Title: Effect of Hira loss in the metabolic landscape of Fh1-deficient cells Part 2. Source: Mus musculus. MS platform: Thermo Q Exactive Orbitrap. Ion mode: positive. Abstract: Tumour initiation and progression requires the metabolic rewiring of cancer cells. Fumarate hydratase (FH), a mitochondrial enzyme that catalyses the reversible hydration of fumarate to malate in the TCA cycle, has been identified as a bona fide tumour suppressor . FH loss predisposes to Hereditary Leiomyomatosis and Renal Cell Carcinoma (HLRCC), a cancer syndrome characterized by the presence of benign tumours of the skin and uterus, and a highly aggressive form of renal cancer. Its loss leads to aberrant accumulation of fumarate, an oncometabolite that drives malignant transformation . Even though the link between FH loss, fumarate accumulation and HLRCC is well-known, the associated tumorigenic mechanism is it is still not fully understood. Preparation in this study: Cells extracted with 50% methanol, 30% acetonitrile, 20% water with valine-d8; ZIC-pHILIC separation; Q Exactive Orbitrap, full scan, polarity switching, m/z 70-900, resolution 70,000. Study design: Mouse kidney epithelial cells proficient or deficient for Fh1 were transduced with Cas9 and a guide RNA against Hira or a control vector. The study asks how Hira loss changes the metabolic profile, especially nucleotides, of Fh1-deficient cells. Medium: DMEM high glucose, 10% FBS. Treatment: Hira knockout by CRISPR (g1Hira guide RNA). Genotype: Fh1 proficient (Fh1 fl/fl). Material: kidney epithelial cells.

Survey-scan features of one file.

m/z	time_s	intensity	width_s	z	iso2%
147.076	379	5.0e5	16	-	-
160.097	379	2.3e5	67	-	-
122.071	379	1.4e5	19	-	-
252.188	379	1.3e5	15	-	-
427.154	379	9.8e4	9	-	-
114.091	380	1.2e6	40	-	-
98.984	380	5.7e5	15	-	-
163.053	380	1.4e5	9	-	-
185.128	380	1.2e5	18	-	-
254.994	380	1.1e5	16	-	-
218.113	381	1.5e5	33	-	-
288.150	383	1.9e5	98	-	-
212.009	383	9.9e4	13	-	-
98.984	384	5.7e5	6	-	-
192.074	384	4.8e5	26	-	-
371.122	384	1.8e5	13	-	-
142.123	384	1.2e5	11	-	-
355.205	385	1.5e5	21	-	-
329.154	387	2.5e5	9	-	-
156.102	388	3.3e5	24	-	-
112.087	388	1.4e5	48	-	-
94.065	388	1.3e5	8	-	-
131.081	389	1.1e6	23	-	-
309.148	389	5.8e5	37	-	-
88.076	389	4.9e5	9	-	-
428.239	389	1.8e5	5	-	-
116.035	390	5.9e5	5	-	-
438.379	390	1.8e5	13	-	-
116.094	392	3.9e5	11	-	-
160.034	392	3.7e5	29	-	-
116.037	393	1.2e6	20	-	-
79.021	393	1.1e6	16	-	-
116.061	393	8.2e5	23	-	-
444.068	393	8.0e5	33	-	-
116.082	393	7.6e5	8	-	-
424.186	393	1.9e5	5	-	-
122.096	393	1.6e5	45	-	-
498.281	394	7.2e5	30	1	-
102.091	394	6.4e5	319	-	-
431.197	394	2.7e5	163	-	-
86.096	394	2.4e5	5	-	-
115.076	394	1.7e5	28	-	-
203.139	394	1.5e5	14	-	-
171.109	394	1.2e5	14	-	-
231.134	395	9.7e5	19	-	-
442.071	395	8.3e5	33	-	-
354.202	395	8.1e5	35	-	-
138.053	395	7.1e5	20	-	-
90.091	395	5.1e5	24	-	-
462.233	395	3.0e5	35	-	-
253.116	395	2.5e5	23	-	-
261.121	395	2.1e5	55	-	-
547.072	395	1.7e5	13	-	-
518.296	397	6.0e5	32	1	-
136.022	397	4.9e5	227	-	-
71.069	397	4.0e5	24	-	-
343.186	397	1.9e5	10	-	-
80.049	398	2.2e5	6	-	-
337.983	398	1.8e5	14	-	-
445.072	398	1.8e5	21	-	-
288.203	398	1.6e5	8	-	-
116.079	399	1.0e6	15	-	-
82.053	399	3.0e5	82	-	-
138.066	399	1.9e5	11	-	-
443.075	399	1.8e5	23	-	-
116.098	400	2.1e5	14	-	-
98.060	400	2.0e5	13	-	-
368.166	400	1.7e5	11	-	-
549.070	400	1.5e5	19	-	-
170.096	400	1.2e5	15	-	-
451.048	400	9.9e4	23	-	-
116.104	402	9.7e5	19	-	-
282.119	402	3.5e5	23	-	-
335.985	402	1.8e5	6	-	-
194.048	402	1.4e5	6	-	-
136.112	403	2.0e5	68	-	-
355.186	403	1.5e5	28	-	-
172.133	403	1.2e5	9	-	-
130.159	404	1.8e5	10	-	-
247.227	404	1.3e5	8	-	-
116.087	405	6.6e5	13	-	-
116.107	405	4.3e5	29	-	-
446.065	405	3.0e5	14	-	-
286.176	405	1.4e5	11	-	-
570.457	407	9.9e4	19	-	-
208.162	408	2.2e5	57	-	-
212.091	409	5.8e5	13	-	-
191.128	409	1.9e5	33	-	-
420.222	409	1.2e5	34	-	-
156.138	409	1.2e5	13	-	-
157.170	410	2.3e5	58	-	-
200.172	410	1.9e5	53	-	-
113.107	412	2.2e5	15	-	-
118.122	412	9.8e4	14	-	-
98.984	413	5.4e5	14	-	-
163.054	413	1.2e5	27	-	-
381.179	413	1.0e5	11	-	-
146.081	414	8.5e5	8	-	-
117.068	414	5.0e5	9	-	-
212.060	414	1.4e5	11	-	-
